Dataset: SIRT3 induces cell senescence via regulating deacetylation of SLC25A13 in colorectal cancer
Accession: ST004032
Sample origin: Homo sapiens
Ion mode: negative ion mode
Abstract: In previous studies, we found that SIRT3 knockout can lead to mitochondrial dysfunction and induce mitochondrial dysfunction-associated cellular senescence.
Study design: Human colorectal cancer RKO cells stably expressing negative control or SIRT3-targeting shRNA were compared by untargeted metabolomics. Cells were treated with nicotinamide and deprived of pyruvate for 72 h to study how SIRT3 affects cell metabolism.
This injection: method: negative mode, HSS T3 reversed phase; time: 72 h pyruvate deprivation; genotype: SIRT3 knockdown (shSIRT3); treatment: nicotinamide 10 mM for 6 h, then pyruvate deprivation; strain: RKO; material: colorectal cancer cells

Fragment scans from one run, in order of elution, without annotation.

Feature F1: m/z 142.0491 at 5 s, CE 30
top	142.049
mid	99.043; 114.055; 117.978; 123.900
low	50.922

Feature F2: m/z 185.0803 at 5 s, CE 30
top	141.866; 159.877
high	125.095
mid	61.987; 99.924; 115.919; 116.927; 122.892; 125.871; 157.861
low	78.957; 143.924

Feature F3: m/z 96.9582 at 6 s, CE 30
top	78.957; 96.958

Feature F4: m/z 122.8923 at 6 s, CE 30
top	95.012; 122.892
high	87.923; 94.028
mid	96.044; 105.934
low	66.033; 82.028; 82.039

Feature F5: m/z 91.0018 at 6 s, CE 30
top	62.996; 71.036
high	65.013

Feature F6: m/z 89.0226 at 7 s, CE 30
top	89.023
high	60.991
low	71.012; 87.007

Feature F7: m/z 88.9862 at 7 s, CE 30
top	60.991; 88.986
mid	71.012; 87.007
low	59.012

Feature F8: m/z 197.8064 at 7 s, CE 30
top	162.837; 197.806
high	160.840
mid	61.987; 103.918; 122.892; 123.900; 141.911; 153.898
low	169.906

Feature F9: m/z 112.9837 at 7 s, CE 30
top	68.994
mid	69.033; 85.028; 112.983

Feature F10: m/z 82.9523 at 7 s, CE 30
top	82.952
low	66.957; 69.125

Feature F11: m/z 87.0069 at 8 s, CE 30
top	87.007
mid	69.402
low	53.888; 59.012

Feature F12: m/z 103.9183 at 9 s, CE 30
top	103.918
mid	72.991; 75.007
low	59.012; 70.021; 87.923

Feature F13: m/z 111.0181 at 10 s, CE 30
top	111.018
low	51.911; 67.028; 68.012

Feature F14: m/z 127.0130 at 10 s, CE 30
top	127.013
high	82.028
mid	83.048; 84.043; 86.023
low	57.033; 101.849; 112.085

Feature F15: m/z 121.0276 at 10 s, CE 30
top	121.028
mid	94.028
low	66.033; 108.020

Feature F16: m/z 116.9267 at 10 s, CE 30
top	116.927
high	73.028
mid	99.007; 99.924
low	59.012; 74.023; 74.031

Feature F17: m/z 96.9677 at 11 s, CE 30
top	78.957
mid	96.968

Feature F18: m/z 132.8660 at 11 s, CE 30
top	132.866
mid	107.034
low	71.012; 92.024; 115.002; 115.919

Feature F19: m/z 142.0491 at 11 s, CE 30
top	142.049
mid	71.035; 99.043; 114.054; 133.126

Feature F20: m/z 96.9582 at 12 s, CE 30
top	78.957; 96.958

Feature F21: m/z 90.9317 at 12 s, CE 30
top	90.932
low	60.991; 62.996

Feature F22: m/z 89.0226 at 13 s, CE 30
top	89.023
high	60.991
low	71.012; 87.007

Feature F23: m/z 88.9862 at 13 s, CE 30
top	60.991
high	88.986
mid	71.012

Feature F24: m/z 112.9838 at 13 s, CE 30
top	68.994
mid	69.033; 85.028; 112.984

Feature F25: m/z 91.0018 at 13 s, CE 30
top	62.996; 65.013

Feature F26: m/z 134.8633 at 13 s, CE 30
top	134.864
mid	92.024

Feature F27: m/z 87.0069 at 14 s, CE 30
top	87.007
mid	59.012; 69.401
low	65.140; 69.404; 85.105

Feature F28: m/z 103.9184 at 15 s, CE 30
top	103.918
mid	72.991
low	59.012; 70.020; 75.007; 87.924

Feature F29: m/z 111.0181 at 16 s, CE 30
top	111.018
low	67.017; 67.028; 83.012; 83.048; 104.857

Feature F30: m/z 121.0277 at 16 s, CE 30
top	121.028
mid	94.028
low	66.033; 108.020

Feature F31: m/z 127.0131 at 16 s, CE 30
top	127.013
mid	82.028; 84.044
low	83.048

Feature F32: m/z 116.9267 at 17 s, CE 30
top	73.028; 116.927
mid	99.007; 99.924
low	59.012; 74.023

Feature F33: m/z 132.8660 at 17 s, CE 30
top	132.866
mid	107.034
low	92.024; 115.002; 115.919

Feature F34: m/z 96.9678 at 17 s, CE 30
top	78.957
mid	96.968

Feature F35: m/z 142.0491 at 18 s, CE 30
top	142.049
mid	99.043
low	112.110

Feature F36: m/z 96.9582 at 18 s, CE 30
top	78.957; 96.958

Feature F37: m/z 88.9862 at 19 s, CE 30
top	60.991
high	88.986
mid	71.012
low	87.007

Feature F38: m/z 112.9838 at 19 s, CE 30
top	68.994
mid	69.033; 85.028; 112.984

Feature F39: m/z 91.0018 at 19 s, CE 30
top	62.996; 65.013

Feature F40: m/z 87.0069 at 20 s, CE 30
top	87.007
mid	69.404
low	59.012; 65.663
